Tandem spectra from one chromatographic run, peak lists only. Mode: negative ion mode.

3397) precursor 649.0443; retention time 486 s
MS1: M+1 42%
peak_mz|rel_int
60.9884|3064
83.0087|1759
126.1016|1545
161.8545|1602
387.6643|1630
434.9715|1805
587.6259|1722
649.0462|10000

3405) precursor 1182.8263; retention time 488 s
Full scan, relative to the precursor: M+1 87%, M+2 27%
peak_mz|rel_int
162.1624|4741
215.7757|5366
279.7459|5400
622.1145|5630
703.2966|6812
906.8992|5771
1182.8171|10000

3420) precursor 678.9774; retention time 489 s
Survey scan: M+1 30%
peak_mz|rel_int
55.9216|1123
166.9917|10000
191.9022|1071
314.9860|1785
360.1753|1140
395.8260|1326
459.4757|1110
539.5911|1219
594.0198|1252

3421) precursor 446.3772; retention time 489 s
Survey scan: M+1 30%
peak_mz|rel_int
53.2084|390
53.5068|353
55.1731|392
60.8192|629
85.3784|378
89.3767|373
97.9400|374
133.2377|367
163.0761|2927
215.6366|2703
446.3771|10000

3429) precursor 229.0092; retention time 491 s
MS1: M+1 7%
peak_mz|rel_int
215.1004|62
229.0092|10000

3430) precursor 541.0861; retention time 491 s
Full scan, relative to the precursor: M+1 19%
peak_mz|rel_int
172.9217|576
195.0226|837
213.0139|6904
226.1922|567
232.9590|594
295.6956|606
305.8025|568
355.2598|667
497.0955|10000

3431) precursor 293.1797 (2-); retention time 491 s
peak_mz|rel_int
60.8274|172
92.9945|222
96.9590|5137
193.1591|354
215.6016|580
229.0283|373
242.9861|157
252.9898|347
272.9976|197
293.1793|10000

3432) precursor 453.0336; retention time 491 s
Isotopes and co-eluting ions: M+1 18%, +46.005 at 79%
peak_mz|rel_int
50.9857|645
60.9716|908
64.0832|554
73.0109|505
107.0223|603
107.8586|530
138.1083|488
143.0105|2404
213.0139|4587
214.8638|3223
214.8895|1531
239.0103|627
453.0343|10000

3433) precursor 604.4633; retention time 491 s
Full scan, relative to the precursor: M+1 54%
peak_mz|rel_int
60.9677|1564
60.9707|1302
111.0603|1198
120.9970|1635
164.2036|1212
167.0748|1598
214.8567|10000
214.8825|2546
322.1816|1364
350.2374|3704
604.4614|5977

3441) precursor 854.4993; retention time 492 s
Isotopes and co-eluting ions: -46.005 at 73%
peak_mz|rel_int
78.9579|5215
90.9670|2362
100.9250|2915
152.9952|10000
217.9577|9419
223.8945|2642
262.1515|2703
303.2340|7134
327.2354|5273
593.4211|2622
788.2821|2874

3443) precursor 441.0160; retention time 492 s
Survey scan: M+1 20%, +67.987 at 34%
peak_mz|rel_int
60.9914|1117
96.9591|1025
123.9028|421
207.9038|439
212.9452|473
227.0634|578
400.9855|560
421.0001|533
441.0172|10000

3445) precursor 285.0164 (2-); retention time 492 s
peak_mz|rel_int
60.6901|829
143.2240|497
178.9912|770
216.9890|1296
217.4456|1842
244.9836|2031
257.0213|10000
264.9879|3333
268.6806|593

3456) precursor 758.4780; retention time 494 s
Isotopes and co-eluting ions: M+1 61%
peak_mz|rel_int
55.0070|5957
60.9869|10000
139.0636|5254
431.5181|6206
443.9059|6270
527.4132|6289
737.8105|5952

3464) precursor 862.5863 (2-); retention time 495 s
peak_mz|rel_int
367.0136|7140
435.0222|10000
649.0504|7227

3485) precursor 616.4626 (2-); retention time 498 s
peak_mz|rel_int
51.9395|1014
60.9921|2361
68.1458|1098
77.2815|1230
196.8330|967
227.6293|1252
297.9114|1187
350.2371|10000
364.2525|2568
616.4604|1664

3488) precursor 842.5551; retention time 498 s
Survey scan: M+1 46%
peak_mz|rel_int
60.9871|8950
60.9902|5605
122.9434|5518
214.1500|5273
302.2364|10000
704.3013|6885

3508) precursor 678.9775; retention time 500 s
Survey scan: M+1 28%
peak_mz|rel_int
56.9371|869
60.9928|1470
71.9247|866
119.0610|1037
166.9917|10000
244.8464|845
263.0331|925
287.2734|867
302.1946|2194
311.1717|952
314.9864|1283

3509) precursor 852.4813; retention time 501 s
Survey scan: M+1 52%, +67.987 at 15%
peak_mz|rel_int
60.9921|10000
142.0789|3975
152.9949|7285
175.0668|5879
185.8874|4468
327.2330|5010
586.6890|5195

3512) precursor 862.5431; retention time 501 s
peak_mz|rel_int
60.9883|10000
213.0137|6646
483.6681|4172
522.1309|3887
545.7460|4160

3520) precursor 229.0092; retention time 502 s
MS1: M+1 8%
peak_mz|rel_int
215.1036|63
229.0091|10000

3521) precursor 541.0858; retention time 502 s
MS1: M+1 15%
peak_mz|rel_int
81.1016|629
195.0235|1532
213.0138|7441
285.9619|692
497.0960|10000

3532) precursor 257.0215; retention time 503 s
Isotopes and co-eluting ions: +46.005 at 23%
peak_mz|rel_int
152.9954|601
177.8281|550
188.9951|674
210.9485|820
213.0139|10000
216.9891|2467
218.8517|1769
228.9613|917
228.9883|1420
231.0251|749
236.9967|839
257.0254|8989

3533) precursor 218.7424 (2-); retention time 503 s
peak_mz|rel_int
50.0558|2147
55.9240|1732
60.9901|3271
67.6146|1987
67.7017|1809
132.9895|4805
146.3483|1956
154.9920|2646
158.7361|1850
170.9871|5771
178.9921|7376
179.0098|2151
190.9924|3277
191.0133|1795
194.8330|1860
198.9808|8983
198.9998|10000

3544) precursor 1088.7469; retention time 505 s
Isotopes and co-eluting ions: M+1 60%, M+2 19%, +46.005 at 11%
peak_mz|rel_int
78.0852|2263
101.0705|2391
143.1180|5903
155.0824|3762
186.1235|4280
195.0955|1997
197.1299|10000
225.1593|2316
256.2033|2335
326.6938|2141
758.0769|2242
893.6158|2625
1020.6753|2274
1088.7417|4653

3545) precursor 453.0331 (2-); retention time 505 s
peak_mz|rel_int
60.9918|852
68.7410|455
73.0279|453
88.3207|438
143.0107|1934
168.9136|527
199.1747|531
213.0140|5005
231.7524|474
239.0098|663
288.5360|605
318.0327|506
453.0339|10000

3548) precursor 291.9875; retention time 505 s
peak_mz|rel_int
228.0251|9932
291.9872|10000

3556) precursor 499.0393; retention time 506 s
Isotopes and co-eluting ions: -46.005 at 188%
peak_mz|rel_int
76.9273|1366
148.1513|1357
213.0141|2494
293.0650|1493
313.8416|1404
315.8985|1471
333.3129|1533
453.0363|10000

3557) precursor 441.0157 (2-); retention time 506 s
peak_mz|rel_int
57.8575|490
58.7123|572
60.9917|1116
79.6391|490
80.2509|405
96.9588|633
99.4966|487
108.2194|461
120.6124|465
121.7523|527
302.2384|895
441.0176|10000

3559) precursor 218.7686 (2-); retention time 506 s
peak_mz|rel_int
60.9989|3164
80.9714|1873
120.1498|2000
130.2806|1742
132.9898|2995
154.9918|3009
170.9866|6235
178.9918|6140
198.9816|10000
198.9974|8384
235.5738|1697

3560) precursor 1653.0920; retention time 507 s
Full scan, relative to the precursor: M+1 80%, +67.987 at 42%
peak_mz|rel_int
121.7259|5400
219.2821|5093
712.8534|10000
733.2048|5723
927.2629|5435

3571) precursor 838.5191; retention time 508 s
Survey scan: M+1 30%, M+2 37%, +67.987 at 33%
peak_mz|rel_int
60.9903|7251
60.9936|10000
126.9528|5986
135.8515|5249

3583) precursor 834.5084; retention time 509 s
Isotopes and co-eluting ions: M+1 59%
peak_mz|rel_int
60.9845|1421
214.8397|10000
360.2917|1111
506.3393|1310

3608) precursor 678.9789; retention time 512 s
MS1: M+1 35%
peak_mz|rel_int
60.9879|1968
78.0711|1324
96.0789|1219
118.0210|963
139.9870|1051
166.9918|10000
218.0979|889
247.7634|975
314.9860|1410
315.3742|993
341.3382|1107
383.0601|1022
678.9782|1276

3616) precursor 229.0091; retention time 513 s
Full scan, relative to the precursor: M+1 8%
peak_mz|rel_int
229.0091|10000

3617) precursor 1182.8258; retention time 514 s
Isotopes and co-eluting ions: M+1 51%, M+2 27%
peak_mz|rel_int
107.0226|7656
155.0838|9009
189.0780|7725
197.1298|10000
348.1464|8325
468.4858|8433
552.6370|8628
613.2988|7979

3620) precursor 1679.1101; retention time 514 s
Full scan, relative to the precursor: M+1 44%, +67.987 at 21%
peak_mz|rel_int
175.5670|1832
277.2168|2180
279.2331|10000
302.1851|4670
303.2329|6411
403.2833|1741
417.0729|1621
545.0320|1833
713.3340|2384
756.0485|2139
782.5223|1798

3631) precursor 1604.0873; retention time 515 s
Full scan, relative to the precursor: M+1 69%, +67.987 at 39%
peak_mz|rel_int
277.2182|3303
279.2336|10000
704.0772|1212
764.5288|2408

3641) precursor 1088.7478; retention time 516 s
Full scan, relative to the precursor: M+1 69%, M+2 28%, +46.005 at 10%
peak_mz|rel_int
87.9330|2373
97.8993|2399
143.1182|4460
155.0818|7944
157.1325|2455
169.7881|2333
186.1242|3750
197.1293|10000
241.9107|2236
302.2367|9126
312.0818|2239
313.7626|2313
331.2743|2209
712.7294|2856
1008.5369|2839
1088.7432|3152

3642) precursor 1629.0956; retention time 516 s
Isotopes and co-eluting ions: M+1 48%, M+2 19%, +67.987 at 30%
peak_mz|rel_int
157.4137|880
161.4086|797
181.2928|771
210.7926|720
253.2172|3301
277.2172|2627
279.2332|10000
280.2372|1741
284.2469|928
327.2325|1459
330.9702|903
474.7820|947
766.0090|1061
788.5292|1076
1028.6644|1094

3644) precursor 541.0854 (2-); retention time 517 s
peak_mz|rel_int
60.9085|837
119.0088|554
195.0259|721
213.0145|6914
215.0807|3699
218.3954|558
302.2378|1292
404.4763|641
497.0966|10000
503.6530|672

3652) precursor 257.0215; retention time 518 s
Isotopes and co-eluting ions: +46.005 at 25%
peak_mz|rel_int
60.9911|722
190.9931|608
197.0018|500
198.2429|455
209.0023|552
210.9500|466
213.0138|10000
216.9899|2800
228.9883|1102
236.9975|1304
251.1014|526
257.0246|9077

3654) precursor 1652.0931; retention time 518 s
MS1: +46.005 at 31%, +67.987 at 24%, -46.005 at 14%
peak_mz|rel_int
230.8407|2034
253.2171|10000
283.2431|5688
327.2322|8359
713.3615|3696
788.5226|7036
883.2022|2042

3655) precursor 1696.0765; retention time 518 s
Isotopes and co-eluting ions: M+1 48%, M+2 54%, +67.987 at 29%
peak_mz|rel_int
117.5824|3291
211.4763|4570
217.7907|3650
256.0476|3562
264.4315|4009
302.1881|10000
369.4817|3677
713.5442|5044
921.7177|3989

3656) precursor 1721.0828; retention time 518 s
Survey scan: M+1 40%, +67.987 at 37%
peak_mz|rel_int
378.3867|8833
1516.2264|10000

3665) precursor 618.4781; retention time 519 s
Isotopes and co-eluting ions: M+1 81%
peak_mz|rel_int
53.0387|1066
60.9931|3135
258.2627|1562
302.1876|2917
364.2515|7998
524.3650|1481
618.4760|10000

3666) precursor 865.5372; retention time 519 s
peak_mz|rel_int
60.9991|3538
61.9872|10000
302.2435|2233
711.8305|2600

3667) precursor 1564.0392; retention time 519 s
peak_mz|rel_int
110.7942|2172
277.2176|5215
279.2332|4980
292.7853|2391
303.2330|10000
581.3519|2554
1211.0614|3059

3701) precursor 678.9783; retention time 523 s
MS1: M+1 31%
peak_mz|rel_int
84.8692|839
109.8823|997
166.9915|10000
314.9862|2524
678.9836|1316

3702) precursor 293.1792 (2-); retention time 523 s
peak_mz|rel_int
60.9926|267
96.9590|5586
193.1593|853
229.0294|623
233.0030|208
242.9868|259
244.9835|188
252.9893|466
272.9948|361
293.1793|10000

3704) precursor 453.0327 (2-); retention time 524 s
peak_mz|rel_int
53.2066|513
53.5736|559
54.5922|674
60.8266|861
60.8297|673
66.5471|606
106.2129|587
136.0284|592
142.9981|547
143.0102|2869
213.0141|5234
215.5847|4114
364.9385|608
453.0347|10000

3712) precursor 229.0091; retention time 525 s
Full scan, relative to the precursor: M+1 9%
peak_mz|rel_int
229.0091|10000

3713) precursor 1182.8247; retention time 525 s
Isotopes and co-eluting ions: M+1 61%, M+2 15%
peak_mz|rel_int
111.9219|8599
206.1197|7520
216.9865|9053
280.1557|10000
346.9477|9082
397.1237|8936
476.3913|7954
1013.7673|9429

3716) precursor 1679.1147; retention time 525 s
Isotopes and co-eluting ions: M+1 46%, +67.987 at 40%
peak_mz|rel_int
146.3179|3157
154.8741|2546
187.4014|2803
226.3210|2974
253.2173|3965
279.2318|6675
283.2434|3755
302.1895|10000
327.2317|5981
394.6614|3103
575.4371|2866
1096.0815|3159
1582.1544|3745

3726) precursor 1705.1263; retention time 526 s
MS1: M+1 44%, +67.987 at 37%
peak_mz|rel_int
143.3970|547
162.2251|508
168.0420|615
214.9017|1643
214.9279|3154
279.2328|10000
280.2368|1279
283.2445|1624
327.2310|5073
328.2357|746
338.4221|606
504.3085|789
814.5366|1793
815.5496|1483
1128.0895|605
1669.2778|694

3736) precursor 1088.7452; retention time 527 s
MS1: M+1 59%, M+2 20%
peak_mz|rel_int
101.0713|3801
102.9482|3911
143.1182|5435
146.9374|5151
155.0812|3413
186.1243|4629
197.1292|10000
225.1597|4041
302.1929|5947
494.5516|3477
508.3450|4360
593.7046|3118
893.8706|3123
1088.7412|6294

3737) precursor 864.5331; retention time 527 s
peak_mz|rel_int
60.9998|8995
61.0029|9327
67.0048|6028
174.9905|8176
213.0143|8435
214.0174|6611
365.1850|5173
410.8061|5610
713.3102|10000
848.0804|7015

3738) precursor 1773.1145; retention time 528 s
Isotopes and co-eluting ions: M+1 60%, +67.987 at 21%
peak_mz|rel_int
133.3402|9521
705.0046|10000

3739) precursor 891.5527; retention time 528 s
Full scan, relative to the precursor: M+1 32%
peak_mz|rel_int
223.2461|8745
568.2362|9058
712.0321|10000
712.1562|10000
844.1367|7432

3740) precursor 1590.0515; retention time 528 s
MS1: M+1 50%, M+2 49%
peak_mz|rel_int
110.0027|1713
119.1171|2251
210.3429|1614
229.1962|2164
231.9311|1858
253.2165|10000
283.2426|3467
302.2426|4287
303.2351|2788
327.2328|6724
581.2258|1885
712.1992|3342
1443.7788|2106

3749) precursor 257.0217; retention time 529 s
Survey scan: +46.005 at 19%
peak_mz|rel_int
60.9931|1318
92.9947|737
190.9917|629
208.1453|532
213.0143|10000
216.9891|2417
228.9886|1214
231.0251|678
257.0254|8086

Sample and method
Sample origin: Mus musculus
Mass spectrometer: Thermo Q Exactive HF-X Orbitrap
Study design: Mice carrying the p53 K316P mutation, which shifts p53 toward the cytoplasm, show higher liver lipid levels. Liver lipidomics compared four wild type and four K316P mutant mice to probe the mechanism.
Material: liver
Extract: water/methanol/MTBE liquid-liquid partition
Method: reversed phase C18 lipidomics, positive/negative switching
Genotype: p53 K316P mutant
Strain: C57BL/6J
Study: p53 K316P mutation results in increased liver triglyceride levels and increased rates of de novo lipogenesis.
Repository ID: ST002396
